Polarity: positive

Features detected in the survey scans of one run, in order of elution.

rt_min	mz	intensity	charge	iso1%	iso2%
15.72	606.576	1.1e2	-	-	-
15.72	587.493	1.1e2	-	-	-
15.72	642.541	1.0e2	-	-	-
15.72	511.489	1.0e2	-	-	-
15.72	668.275	9.4e1	-	-	-
15.72	585.491	9.2e1	-	-	-
15.72	646.604	8.7e1	-	-	-
15.72	589.538	7.0e1	-	-	-
15.72	511.378	6.3e1	-	-	-
15.72	472.354	4.0e1	-	-	-
15.73	562.516	1.5e2	-	-	-
15.73	496.472	1.3e2	-	-	-
15.73	558.486	8.8e1	-	-	-
15.73	591.538	7.3e1	-	-	-
15.73	660.622	7.0e1	-	-	-
15.73	450.383	6.9e1	-	-	-
15.73	624.629	6.2e1	-	-	-
15.73	514.423	6.0e1	-	-	-
15.73	678.667	5.5e1	-	-	-
15.74	626.550	7.3e1	-	-	-
15.74	436.367	7.1e1	-	-	-
15.74	581.568	5.3e1	-	-	-
15.75	491.417	1.3e2	-	-	-
15.75	549.500	1.3e2	-	-	-
15.75	615.485	1.2e2	-	-	-
15.75	512.397	1.0e2	-	-	-
15.75	513.404	9.7e1	-	-	-
15.75	634.607	9.3e1	-	-	-
15.75	565.538	8.7e1	-	-	-
15.75	366.312	8.4e1	-	-	-
15.75	391.284	7.4e1	-	-	-
15.75	625.531	6.0e1	-	-	-
15.75	619.593	5.5e1	-	-	-
15.75	349.273	5.1e1	-	-	-
15.75	527.528	5.1e1	-	-	-
15.75	375.265	4.5e1	-	-	-
15.75	473.362	1.2e2	-	-	-
15.75	357.251	8.3e1	-	-	-
15.75	464.401	8.2e1	-	-	-
15.75	657.544	7.9e1	-	-	-
15.75	446.329	6.8e1	-	-	-
15.75	380.317	6.5e1	-	-	-
15.75	644.595	5.9e1	-	-	-
15.75	651.643	4.0e1	-	-	-
15.76	521.466	1.6e2	-	-	-
15.76	531.442	1.6e2	-	-	-
15.76	544.458	1.2e2	-	-	-
15.76	506.457	1.2e2	-	-	-
15.76	527.418	1.0e2	-	-	-
15.76	539.518	9.0e1	-	-	-
15.76	631.586	4.1e1	-	-	-
15.76	904.709	3.7e1	-	-	-
15.77	515.414	1.1e2	-	-	-
15.77	602.542	1.1e2	-	-	-
15.77	563.511	1.1e2	-	-	-
15.77	608.588	1.1e2	-	-	-
15.77	516.424	9.7e1	-	-	-
15.77	568.560	8.6e1	-	-	-
15.77	469.430	8.6e1	-	-	-
15.77	455.412	7.5e1	-	-	-
15.77	149.022	5.3e1	-	-	-
15.77	393.317	4.5e1	-	-	-
15.78	534.487	1.6e2	-	-	-
15.78	468.410	1.5e2	-	-	-
15.78	628.519	1.1e2	-	-	-
15.78	452.391	1.1e2	-	-	-
15.78	616.467	9.4e1	-	-	-
15.78	579.551	8.6e1	-	-	-
15.78	379.298	7.7e1	-	-	-
15.78	609.598	7.2e1	-	-	-
15.78	484.477	7.0e1	-	-	-
15.78	429.306	6.5e1	-	-	-
15.78	460.360	6.4e1	-	-	-
15.78	273.162	5.1e1	-	-	-
15.78	426.382	4.9e1	-	-	-
15.78	744.566	4.7e1	-	-	-
15.79	670.556	1.2e2	1	55	-
15.79	540.534	1.2e2	1	43	-
15.79	424.349	1.1e2	-	-	-
15.79	569.468	9.2e1	-	-	-
15.79	514.513	5.0e1	-	-	-
15.80	600.496	1.6e2	-	-	-
15.80	493.431	1.3e2	-	-	-
15.80	618.565	1.2e2	-	-	-
15.80	597.489	1.2e2	-	-	-
15.80	438.376	1.1e2	-	-	-
15.80	622.601	1.1e2	-	-	-
15.80	512.511	8.9e1	-	-	-
15.80	652.643	5.1e1	-	-	-
15.80	725.615	4.5e1	-	-	-
15.80	726.615	4.4e1	-	-	-
15.80	788.593	4.2e1	-	-	-
15.80	395.338	3.7e1	-	-	-
15.80	523.478	1.6e2	-	-	-
15.80	576.530	1.6e2	-	-	-
15.80	549.490	1.4e2	-	-	-
15.80	578.549	1.4e2	-	-	-
15.80	517.433	1.4e2	-	-	-
15.80	533.463	1.4e2	-	-	-
15.80	658.503	1.3e2	-	-	-
15.80	532.466	1.3e2	-	-	-
15.80	477.396	1.3e2	-	-	-
15.80	494.455	1.2e2	-	-	-
15.80	634.617	1.0e2	-	-	-
15.80	490.415	9.2e1	-	-	-
15.80	525.408	8.0e1	-	-	-
15.80	365.280	6.6e1	-	-	-
15.80	644.482	6.5e1	-	-	-
15.80	431.327	6.0e1	-	-	-
15.80	458.352	4.8e1	-	-	-
15.80	339.260	3.8e1	-	-	-
15.81	588.535	1.4e2	-	-	-
15.81	620.587	1.2e2	-	-	-
15.81	479.421	1.2e2	-	-	-
15.81	502.413	9.3e1	-	-	-
15.81	497.465	8.9e1	-	-	-
15.81	627.509	8.6e1	-	-	-
15.81	650.646	7.2e1	-	-	-
15.81	407.331	7.1e1	-	-	-
15.81	568.449	6.9e1	-	-	-
15.81	699.569	6.8e1	-	-	-
15.81	354.280	5.9e1	-	-	-
15.81	282.274	5.6e1	-	-	-
15.81	336.293	5.0e1	-	-	-
15.81	384.344	4.1e1	-	-	-
15.81	729.566	3.7e1	-	-	-
15.82	566.545	1.6e2	-	-	-
15.82	555.454	8.6e1	-	-	-
15.82	657.537	7.4e1	-	-	-
15.82	434.349	6.1e1	-	-	-
15.82	667.576	6.0e1	-	-	-
15.82	341.277	5.3e1	-	-	-
15.82	666.673	4.4e1	-	-	-
15.82	322.288	3.9e1	-	-	-
15.82	102.091	3.8e1	-	-	-
15.83	466.408	1.4e2	-	-	-
15.83	518.444	1.1e2	-	-	-
15.83	632.577	1.1e2	-	-	-
15.83	539.512	1.1e2	-	-	-
15.83	483.444	9.7e1	-	-	-
15.83	629.522	9.3e1	-	-	-
15.83	411.347	9.2e1	-	-	-
15.83	630.578	8.3e1	-	-	-
15.83	654.565	7.6e1	-	-	-
15.83	553.438	7.5e1	-	-	-
15.83	698.595	7.4e1	-	-	-
15.83	582.483	6.8e1	-	-	-
15.83	682.585	5.9e1	-	-	-
15.83	713.598	5.1e1	-	-	-
15.83	678.244	4.4e1	-	-	-
15.83	420.340	4.2e1	-	-	-
15.83	680.678	4.1e1	-	-	-
15.83	245.877	3.9e1	-	-	-
15.84	519.446	1.6e2	-	-	-
15.84	463.385	1.6e2	-	-	-
15.84	573.476	1.5e2	-	-	-
15.84	408.920	1.5e2	-	-	-
15.84	551.513	1.4e2	-	-	-
15.84	435.356	1.4e2	-	-	-
15.84	481.431	1.4e2	-	-	-
15.84	545.456	1.4e2	-	-	-
15.84	501.400	1.1e2	-	-	-
15.84	577.532	1.1e2	-	-	-
15.84	406.922	1.1e2	-	-	-
15.84	525.511	1.0e2	-	-	-
15.84	419.326	9.6e1	-	-	-
15.84	443.325	8.9e1	-	-	-
15.84	141.983	8.0e1	-	-	-
15.84	596.490	6.4e1	-	-	-
15.85	449.370	1.4e2	-	-	-
15.85	546.487	1.3e2	-	-	-
15.85	604.548	1.3e2	-	-	-
15.85	498.485	1.1e2	-	-	-
15.85	335.273	1.0e2	-	-	-
15.85	462.383	7.6e1	-	-	-
15.85	460.361	6.3e1	-	-	-
15.85	371.278	6.0e1	-	-	-
15.85	751.509	3.9e1	-	-	-
15.86	601.505	1.3e2	-	-	-
15.86	459.351	1.1e2	-	-	-
15.86	443.330	9.9e1	-	-	-
15.86	676.648	7.9e1	-	-	-
15.86	582.578	7.5e1	-	-	-
15.86	638.642	6.7e1	-	-	-
15.86	396.217	5.5e1	-	-	-
15.86	387.262	4.4e1	-	-	-
15.86	249.182	4.4e1	-	-	-
15.86	652.669	4.2e1	-	-	-
15.86	149.023	4.2e1	-	-	-
15.86	506.446	1.4e2	-	-	-
15.86	480.428	1.3e2	-	-	-
15.86	492.430	1.1e2	-	-	-
15.86	554.542	1.1e2	-	-	-
15.86	511.483	1.0e2	-	-	-
15.86	408.349	7.2e1	-	-	-
15.86	497.369	6.0e1	-	-	-
15.86	690.676	4.9e1	-	-	-
15.86	217.102	4.6e1	-	-	-
15.86	718.689	4.4e1	-	-	-
15.86	527.532	4.0e1	-	-	-
